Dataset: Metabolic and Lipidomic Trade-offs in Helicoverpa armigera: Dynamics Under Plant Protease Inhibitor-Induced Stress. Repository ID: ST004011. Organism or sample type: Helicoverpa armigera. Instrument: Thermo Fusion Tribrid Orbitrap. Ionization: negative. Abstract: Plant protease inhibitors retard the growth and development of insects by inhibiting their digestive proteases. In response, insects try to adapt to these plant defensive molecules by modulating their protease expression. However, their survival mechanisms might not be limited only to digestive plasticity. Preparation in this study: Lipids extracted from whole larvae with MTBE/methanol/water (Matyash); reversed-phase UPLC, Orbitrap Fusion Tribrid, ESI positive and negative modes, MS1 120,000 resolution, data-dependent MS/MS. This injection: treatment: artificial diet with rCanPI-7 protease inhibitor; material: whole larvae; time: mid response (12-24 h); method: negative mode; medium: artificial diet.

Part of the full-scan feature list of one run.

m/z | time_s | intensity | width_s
326.8301 | 5 | 9.4e4 | 7
566.7719 | 5 | 2.9e4 | 7
754.7397 | 5 | 2.7e4 | 7
408.8234 | 5 | 2.3e4 | 9
239.9032 | 5 | 2.0e4 | 7
275.8799 | 5 | 1.8e4 | 9
324.9082 | 5 | 1.2e4 | 16
257.9139 | 5 | 1.1e4 | 7
404.8463 | 6 | 4.8e4 | 7
316.8746 | 6 | 3.6e4 | 20
456.8616 | 6 | 3.5e4 | 22
392.8957 | 6 | 2.5e4 | 15
388.8740 | 6 | 2.2e4 | 17
229.8743 | 6 | 2.0e4 | 9
285.9088 | 6 | 1.7e4 | 9
524.8491 | 8 | 3.5e4 | 29
478.8524 | 10 | 1.2e4 | 21
592.8367 | 10 | 2.8e4 | 29
728.8122 | 13 | 1.6e4 | 25
600.8541 | 19 | 1.6e4 | 24
367.9066 | 22 | 1.8e4 | 25
322.9046 | 22 | 1.6e4 | 21
580.8661 | 22 | 1.3e4 | 18
708.8278 | 22 | 1.0e4 | 17
254.9171 | 23 | 1.4e4 | 24
390.8922 | 23 | 1.4e4 | 19
860.8479 | 23 | 1.0e4 | 4
536.8847 | 24 | 2.4e4 | 20
566.9037 | 25 | 1.4e4 | 20
656.8858 | 25 | 5.3e4 | 18
294.9536 | 25 | 1.5e4 | 24
578.8695 | 26 | 4.2e4 | 17
430.9286 | 26 | 1.7e4 | 23
400.9095 | 26 | 1.7e4 | 22
589.9018 | 26 | 1.3e4 | 21
333.9382 | 26 | 1.2e4 | 18
390.9015 | 27 | 2.6e4 | 20
418.8307 | 27 | 1.3e4 | 23
782.8320 | 27 | 9.9e3 | 17
486.8183 | 27 | 9.4e3 | 21
378.9186 | 28 | 8.8e4 | 22
510.8817 | 28 | 4.7e4 | 18
362.9411 | 28 | 3.8e4 | 23
468.8970 | 28 | 2.7e4 | 21
718.8563 | 28 | 2.4e4 | 15
238.9318 | 28 | 2.2e4 | 21
604.8722 | 28 | 2.1e4 | 21
786.8438 | 28 | 1.5e4 | 17
458.8796 | 28 | 1.4e4 | 17
668.8420 | 28 | 1.3e4 | 21
640.8402 | 28 | 1.3e4 | 17
537.9008 | 28 | 1.3e4 | 17
526.8556 | 28 | 9.2e3 | 10
514.8936 | 29 | 8.1e4 | 18
446.9061 | 29 | 7.7e4 | 21
442.8942 | 29 | 5.0e4 | 19
306.9193 | 29 | 4.1e4 | 21
242.9436 | 29 | 3.1e4 | 22
322.9139 | 29 | 2.6e4 | 21
646.8572 | 29 | 2.5e4 | 18
714.8451 | 29 | 2.1e4 | 16
401.9256 | 29 | 1.7e4 | 19
498.9161 | 29 | 1.6e4 | 19
469.9132 | 29 | 1.5e4 | 17
368.8898 | 29 | 1.5e4 | 17
308.9163 | 29 | 1.3e4 | 22
568.8408 | 29 | 1.2e4 | 7
508.8774 | 29 | 1.1e4 | 14
605.8882 | 29 | 9.8e3 | 10
440.8901 | 29 | 9.8e3 | 13
648.8540 | 29 | 9.6e3 | 15
582.8813 | 30 | 6.6e4 | 18
310.9312 | 30 | 5.0e4 | 20
374.9067 | 30 | 4.4e4 | 19
650.8688 | 30 | 4.1e4 | 17
724.8734 | 30 | 3.1e4 | 18
458.8892 | 30 | 2.2e4 | 21
572.8523 | 30 | 1.9e4 | 16
504.8650 | 30 | 1.9e4 | 21
526.8767 | 30 | 1.8e4 | 17
436.8776 | 30 | 1.7e4 | 21
792.8608 | 30 | 1.6e4 | 19
672.8595 | 30 | 1.5e4 | 19
854.8311 | 30 | 9.8e3 | 14
500.8530 | 30 | 9.8e3 | 20
512.8785 | 30 | 1.7e4 | 17
350.8433 | 30 | 1.6e4 | 18
376.9038 | 30 | 1.5e4 | 20
634.8913 | 30 | 1.0e4 | 15
328.8612 | 30 | 1.0e4 | 24
337.0786 | 32 | 5.1e4 | 6
455.1028 | 32 | 2.0e4 | 5
256.0471 | 34 | 7.9e4 | 7
307.0677 | 34 | 7.1e4 | 6
258.0449 | 34 | 6.7e4 | 7
272.0420 | 34 | 6.4e4 | 5
539.1402 | 34 | 6.2e4 | 6
705.3241 | 34 | 5.1e4 | 8
469.1189 | 34 | 3.9e4 | 8
302.0526 | 34 | 2.4e4 | 6
608.2705 | 34 | 2.2e4 | 6
299.0642 | 36 | 7.1e4 | 9
501.1957 | 36 | 6.9e4 | 9
379.1006 | 36 | 5.7e4 | 9
454.1959 | 36 | 4.7e4 | 9
323.0296 | 36 | 4.4e4 | 11
509.2382 | 36 | 4.2e4 | 7
608.3077 | 36 | 3.9e4 | 9
393.0606 | 36 | 3.7e4 | 11
411.1089 | 36 | 3.6e4 | 7
477.1269 | 36 | 3.0e4 | 11
565.2648 | 36 | 2.9e4 | 7
355.1644 | 36 | 2.7e4 | 9
658.2871 | 36 | 2.6e4 | 7
257.0788 | 36 | 2.6e4 | 7
491.2167 | 36 | 2.5e4 | 11
411.1897 | 36 | 2.4e4 | 9
551.2491 | 36 | 2.3e4 | 6
325.1263 | 37 | 9.4e4 | 7
261.0236 | 37 | 9.3e4 | 7
242.0807 | 37 | 9.2e4 | 7
282.0852 | 37 | 8.3e4 | 11
397.2106 | 37 | 8.3e4 | 11
447.1159 | 37 | 8.2e4 | 11
308.0762 | 37 | 7.3e4 | 9
277.1201 | 37 | 7.0e4 | 9
277.0161 | 37 | 6.2e4 | 5
551.2858 | 37 | 6.0e4 | 9
274.0342 | 37 | 5.4e4 | 7
487.1801 | 37 | 4.8e4 | 7
569.0554 | 37 | 4.8e4 | 7
284.1625 | 37 | 4.7e4 | 9
341.1476 | 37 | 4.6e4 | 11
270.1468 | 37 | 4.6e4 | 9
313.0985 | 37 | 4.2e4 | 11
299.0992 | 37 | 4.2e4 | 9
360.2379 | 37 | 3.8e4 | 13
288.1210 | 37 | 3.7e4 | 11
284.1261 | 37 | 3.7e4 | 9
326.1255 | 37 | 3.7e4 | 9
494.1689 | 37 | 3.5e4 | 7
323.1258 | 37 | 3.4e4 | 9
258.1468 | 37 | 3.4e4 | 11
293.1152 | 37 | 3.3e4 | 13
299.0781 | 37 | 3.3e4 | 11
308.0995 | 37 | 3.2e4 | 9
714.3500 | 37 | 3.1e4 | 9
483.2382 | 37 | 3.1e4 | 13
313.1143 | 37 | 3.1e4 | 7
341.1841 | 37 | 3.0e4 | 9
288.0845 | 37 | 3.0e4 | 9
475.1474 | 37 | 3.0e4 | 11
296.1008 | 37 | 2.9e4 | 11
431.1950 | 37 | 2.8e4 | 11
381.1786 | 37 | 2.8e4 | 16
346.0773 | 37 | 2.7e4 | 11
535.2908 | 37 | 2.6e4 | 9
253.0937 | 37 | 2.6e4 | 13
275.1045 | 37 | 2.5e4 | 9
264.0733 | 37 | 2.5e4 | 11
315.1094 | 37 | 2.4e4 | 14
234.0626 | 37 | 2.4e4 | 9
300.1575 | 37 | 2.3e4 | 7
233.0786 | 37 | 2.2e4 | 9
292.1412 | 37 | 2.0e4 | 7
345.0835 | 37 | 1.8e4 | 11
316.1887 | 37 | 1.8e4 | 7
356.1225 | 37 | 1.7e4 | 13
470.2638 | 37 | 1.7e4 | 7
319.0793 | 37 | 1.5e4 | 14
255.0896 | 37 | 1.4e4 | 7
310.1155 | 39 | 9.3e4 | 11
480.9092 | 39 | 9.0e4 | 5
360.0950 | 39 | 8.8e4 | 9
413.0500 | 39 | 7.5e4 | 5
314.1255 | 39 | 7.1e4 | 9
386.0636 | 39 | 7.0e4 | 7
280.9092 | 39 | 6.9e4 | 7
371.0064 | 39 | 6.7e4 | 7
288.0613 | 39 | 6.5e4 | 5
312.0961 | 39 | 6.2e4 | 11
385.1417 | 39 | 5.9e4 | 9
308.1486 | 39 | 5.8e4 | 9
259.1307 | 39 | 5.6e4 | 11
298.8814 | 39 | 5.5e4 | 13
261.0292 | 39 | 5.5e4 | 7
297.1200 | 39 | 5.4e4 | 11
312.0614 | 39 | 5.0e4 | 7
364.8703 | 39 | 5.0e4 | 7
462.1458 | 39 | 4.8e4 | 7
385.1630 | 39 | 4.7e4 | 7
478.1410 | 39 | 4.6e4 | 7
445.1481 | 39 | 4.6e4 | 9
292.0684 | 39 | 4.4e4 | 11
512.2708 | 39 | 4.2e4 | 14
460.1835 | 39 | 4.0e4 | 7
434.1580 | 39 | 4.0e4 | 5
380.9734 | 39 | 4.0e4 | 5
267.9640 | 39 | 3.8e4 | 7
455.2780 | 39 | 3.8e4 | 14
325.1050 | 39 | 3.6e4 | 11
319.0559 | 39 | 3.6e4 | 7
315.0726 | 39 | 3.3e4 | 9
278.0890 | 39 | 3.3e4 | 11
525.3087 | 39 | 3.3e4 | 11
344.1362 | 39 | 3.1e4 | 7
280.1046 | 39 | 3.1e4 | 11
218.0231 | 39 | 3.0e4 | 7
271.0709 | 39 | 2.9e4 | 7
312.1099 | 39 | 2.9e4 | 9
435.2255 | 39 | 2.8e4 | 13
276.0735 | 39 | 2.4e4 | 9
220.0833 | 39 | 2.4e4 | 9
295.0679 | 39 | 2.3e4 | 7
314.1733 | 39 | 2.2e4 | 9
286.1418 | 39 | 2.1e4 | 11
359.1132 | 41 | 9.3e4 | 11
415.9574 | 41 | 7.5e4 | 7
261.1253 | 41 | 7.5e4 | 11
463.1264 | 41 | 7.2e4 | 11
464.8068 | 41 | 7.2e4 | 7
338.0891 | 41 | 6.2e4 | 11
790.4394 | 41 | 5.6e4 | 7
279.0729 | 41 | 4.9e4 | 9
428.1573 | 41 | 4.7e4 | 7
359.1169 | 41 | 4.3e4 | 11
269.0887 | 41 | 4.2e4 | 9
444.1527 | 41 | 4.2e4 | 9
482.1686 | 41 | 3.3e4 | 7
384.2518 | 41 | 3.2e4 | 7
277.1566 | 41 | 3.1e4 | 13
261.1351 | 41 | 3.1e4 | 14
656.2240 | 41 | 3.0e4 | 9
587.2021 | 41 | 2.5e4 | 9
375.1669 | 41 | 2.2e4 | 11
441.3095 | 41 | 2.2e4 | 7
319.1043 | 41 | 2.1e4 | 9
289.1300 | 41 | 1.9e4 | 11
352.1267 | 41 | 1.8e4 | 7
258.1832 | 41 | 1.7e4 | 7
323.0993 | 43 | 8.4e4 | 7
294.1568 | 43 | 7.2e4 | 9
431.1569 | 43 | 7.0e4 | 9
307.0945 | 43 | 5.9e4 | 11
417.1414 | 43 | 4.7e4 | 7
284.1149 | 43 | 4.4e4 | 13
409.1729 | 43 | 4.3e4 | 11
389.1102 | 43 | 3.6e4 | 11
322.1150 | 43 | 3.4e4 | 11
459.3093 | 43 | 3.2e4 | 13
387.1309 | 43 | 2.9e4 | 9
437.2042 | 43 | 2.9e4 | 9
523.2442 | 43 | 2.6e4 | 11
233.0674 | 43 | 2.4e4 | 7
472.1840 | 43 | 2.3e4 | 7
520.1842 | 43 | 1.9e4 | 7
530.2841 | 43 | 1.9e4 | 14
295.1407 | 45 | 6.3e4 | 11
419.1211 | 45 | 5.1e4 | 14
339.1670 | 45 | 5.0e4 | 9
289.1664 | 45 | 4.7e4 | 11
317.1977 | 45 | 4.5e4 | 9
574.3481 | 45 | 4.4e4 | 7
537.2936 | 45 | 4.3e4 | 11
437.2669 | 45 | 4.1e4 | 16
335.1720 | 45 | 4.0e4 | 9
445.1165 | 45 | 3.5e4 | 16
341.0522 | 45 | 3.4e4 | 7
367.1981 | 45 | 3.3e4 | 13
416.2668 | 45 | 2.9e4 | 14
287.1872 | 45 | 2.9e4 | 11
427.1751 | 45 | 2.6e4 | 9
365.1821 | 45 | 2.5e4 | 11
413.2668 | 45 | 2.4e4 | 13
303.1453 | 45 | 2.4e4 | 9
351.1674 | 45 | 2.3e4 | 11
317.1612 | 45 | 2.3e4 | 13
273.1352 | 45 | 2.2e4 | 16
353.1831 | 45 | 2.1e4 | 9
312.0265 | 45 | 2.1e4 | 9
422.1945 | 45 | 1.9e4 | 7
395.1940 | 45 | 1.6e4 | 13
421.2093 | 45 | 1.6e4 | 9
461.2408 | 45 | 1.4e4 | 14
291.1822 | 45 | 1.3e4 | 7
275.1505 | 45 | 1.2e4 | 13
287.1509 | 45 | 1.2e4 | 9
268.1562 | 45 | 1.1e4 | 18
418.2821 | 46 | 9.0e4 | 13
271.1559 | 46 | 8.8e4 | 14
491.2878 | 46 | 7.3e4 | 13
275.1871 | 46 | 6.8e4 | 13
451.1047 | 46 | 6.0e4 | 13
464.2780 | 46 | 5.2e4 | 9
445.2454 | 46 | 4.3e4 | 18
317.0674 | 46 | 4.2e4 | 11
448.2385 | 46 | 3.7e4 | 9
398.1324 | 46 | 3.0e4 | 18
301.0807 | 46 | 3.0e4 | 7
286.1668 | 46 | 2.9e4 | 9
265.9531 | 46 | 2.8e4 | 5
434.1946 | 46 | 2.8e4 | 7
430.2280 | 46 | 2.7e4 | 9
365.0345 | 46 | 2.7e4 | 9
419.1935 | 46 | 2.5e4 | 9
255.1244 | 46 | 2.5e4 | 9
432.2437 | 46 | 2.5e4 | 11
269.1401 | 46 | 2.3e4 | 22
493.3031 | 46 | 2.1e4 | 13
291.1456 | 46 | 2.1e4 | 9
319.2134 | 46 | 1.8e4 | 9
314.1980 | 46 | 1.8e4 | 9
409.1644 | 46 | 1.8e4 | 11
463.2563 | 46 | 1.6e4 | 16
301.0856 | 46 | 1.6e4 | 7
257.1400 | 46 | 1.6e4 | 13
431.2302 | 46 | 1.5e4 | 11
388.2713 | 46 | 1.5e4 | 7
411.2513 | 46 | 1.4e4 | 11
343.1409 | 46 | 1.4e4 | 9
483.1992 | 46 | 1.4e4 | 18
355.1772 | 46 | 1.2e4 | 7
334.1263 | 46 | 1.2e4 | 7
941.5140 | 48 | 7.4e4 | 9
462.2876 | 48 | 5.5e4 | 11
331.1402 | 48 | 4.8e4 | 11
303.2180 | 48 | 4.7e4 | 11
339.1820 | 48 | 3.9e4 | 13
480.2002 | 48 | 3.7e4 | 11
371.2560 | 48 | 3.6e4 | 9
328.0569 | 48 | 3.4e4 | 14
506.2537 | 48 | 3.3e4 | 14
361.2234 | 48 | 3.0e4 | 14
342.2291 | 48 | 2.4e4 | 11
383.2561 | 48 | 2.3e4 | 9
357.1932 | 48 | 2.2e4 | 16
465.2271 | 48 | 2.2e4 | 9
238.0240 | 48 | 1.8e4 | 13
496.2754 | 48 | 1.7e4 | 11
363.2396 | 48 | 1.7e4 | 9
394.1022 | 48 | 1.6e4 | 9
489.2717 | 48 | 1.5e4 | 16
1025.4769 | 48 | 1.5e4 | 7
524.2646 | 48 | 1.4e4 | 11
385.2355 | 48 | 1.2e4 | 7
283.1557 | 48 | 1.2e4 | 14
403.2710 | 50 | 7.8e4 | 11
299.1873 | 50 | 7.8e4 | 13
323.1872 | 50 | 7.5e4 | 20
447.2609 | 50 | 5.6e4 | 23
359.2076 | 50 | 4.8e4 | 13
612.3176 | 50 | 3.0e4 | 14
281.0463 | 50 | 1.9e4 | 9
297.1715 | 50 | 1.5e4 | 18
229.1449 | 50 | 1.4e4 | 12
299.0571 | 50 | 1.4e4 | 7
403.2347 | 50 | 1.3e4 | 16
313.1063 | 50 | 1.2e4 | 9
433.2455 | 50 | 1.2e4 | 13
337.1291 | 50 | 1.0e4 | 11
331.2125 | 50 | 9.3e3 | 11
512.3007 | 52 | 4.8e4 | 14
594.3066 | 52 | 4.3e4 | 13
510.2850 | 52 | 4.3e4 | 11
411.1800 | 52 | 3.6e4 | 14
497.2774 | 52 | 3.1e4 | 11
347.0882 | 52 | 2.9e4 | 13
643.3357 | 52 | 2.5e4 | 11
497.1574 | 52 | 2.4e4 | 9
463.1625 | 52 | 2.4e4 | 9
525.2595 | 52 | 2.3e4 | 11
443.2288 | 52 | 2.2e4 | 16
453.2872 | 52 | 1.8e4 | 7
367.2249 | 52 | 1.6e4 | 16
409.2716 | 52 | 1.4e4 | 9
609.2702 | 52 | 1.3e4 | 13
503.2523 | 52 | 1.3e4 | 11
417.2505 | 52 | 1.2e4 | 18
371.2450 | 52 | 1.2e4 | 23
558.3413 | 52 | 1.2e4 | 7
407.2814 | 52 | 1.2e4 | 7
389.1746 | 52 | 1.1e4 | 18
405.2504 | 52 | 1.0e4 | 20
508.3292 | 54 | 8.7e4 | 11
598.3382 | 54 | 6.1e4 | 11
415.2112 | 54 | 4.3e4 | 9
371.2081 | 54 | 3.7e4 | 12
481.1832 | 54 | 3.7e4 | 16
548.2645 | 54 | 3.5e4 | 9
309.1321 | 54 | 2.6e4 | 14
269.1764 | 54 | 2.5e4 | 12
522.2599 | 54 | 2.4e4 | 12
697.4319 | 54 | 2.2e4 | 9
655.4448 | 54 | 2.1e4 | 11
542.3713 | 54 | 2.0e4 | 7
519.2824 | 54 | 2.0e4 | 16
488.2431 | 54 | 2.0e4 | 11
411.2394 | 54 | 1.9e4 | 9
582.2526 | 54 | 1.9e4 | 11
403.1669 | 54 | 1.6e4 | 7
